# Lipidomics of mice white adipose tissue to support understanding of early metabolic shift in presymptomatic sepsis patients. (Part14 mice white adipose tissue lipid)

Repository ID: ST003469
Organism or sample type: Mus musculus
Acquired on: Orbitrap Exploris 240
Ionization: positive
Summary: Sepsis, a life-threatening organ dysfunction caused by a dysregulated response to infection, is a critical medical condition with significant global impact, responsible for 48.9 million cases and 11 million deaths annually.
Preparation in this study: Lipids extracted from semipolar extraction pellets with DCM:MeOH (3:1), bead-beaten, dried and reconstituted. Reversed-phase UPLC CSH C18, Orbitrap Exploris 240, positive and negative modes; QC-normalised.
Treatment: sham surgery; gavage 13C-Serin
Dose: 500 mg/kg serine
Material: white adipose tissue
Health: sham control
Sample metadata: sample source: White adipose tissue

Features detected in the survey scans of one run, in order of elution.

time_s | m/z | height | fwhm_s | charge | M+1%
844 | 967.226 | 2.1e6 | 4 | 1 | 87
844 | 966.225 | 2.1e6 | 4 | - | -
844 | 1228.297 | 7.0e5 | 3 | - | -
844 | 1281.382 | 5.2e5 | 3 | - | -
844 | 1026.283 | 3.7e5 | 3 | 1 | 77
844 | 1476.244 | 4.9e5 | 9 | - | -
844 | 666.640 | 3.2e5 | 4 | - | -
845 | 654.567 | 1.5e6 | 5 | 1 | 50
845 | 624.629 | 1.0e6 | 5 | 1 | 46
845 | 659.522 | 5.2e5 | 6 | 1 | 59
846 | 634.614 | 7.7e5 | 3 | - | -
846 | 1157.184 | 5.0e5 | 5 | 1 | 73
846 | 1155.184 | 4.5e5 | 5 | - | -
846 | 675.495 | 3.9e5 | 4 | - | -
846 | 656.597 | 3.3e5 | 3 | - | -
846 | 1144.273 | 3.2e6 | 4 | 1 | 106
846 | 1158.289 | 3.0e6 | 4 | 1 | 100
846 | 1191.315 | 2.8e6 | 5 | 1 | 99
846 | 1332.225 | 1.7e6 | 11 | - | -
846 | 1251.225 | 1.1e6 | 5 | 1 | 80
846 | 982.252 | 9.7e5 | 3 | 1 | 75
846 | 1137.172 | 9.0e5 | 4 | 1 | 95
846 | 1100.219 | 4.9e5 | 5 | 1 | 104
846 | 1011.254 | 4.1e5 | 3 | 1 | 94
846 | 1010.252 | 4.0e5 | 4 | - | -
846 | 1157.269 | 3.9e5 | 3 | - | -
847 | 1206.302 | 3.9e6 | 3 | - | -
847 | 1190.312 | 2.3e6 | 5 | - | -
847 | 1262.358 | 1.3e6 | 3 | 1 | 109
847 | 1053.373 | 8.8e5 | 3 | 1 | 82
847 | 1250.225 | 7.8e5 | 10 | - | -
847 | 1052.372 | 7.1e5 | 3 | - | -
847 | 1142.266 | 6.3e5 | 3 | 1 | 98
847 | 1140.211 | 6.0e5 | 5 | - | -
847 | 608.598 | 5.5e5 | 4 | - | -
847 | 288.922 | 5.4e5 | 19 | - | -
847 | 1358.248 | 4.0e5 | 7 | - | -
847 | 610.184 | 3.6e5 | 11 | 1 | 50
847 | 740.640 | 3.6e5 | 5 | - | -
847 | 1334.220 | 3.4e5 | 7 | - | -
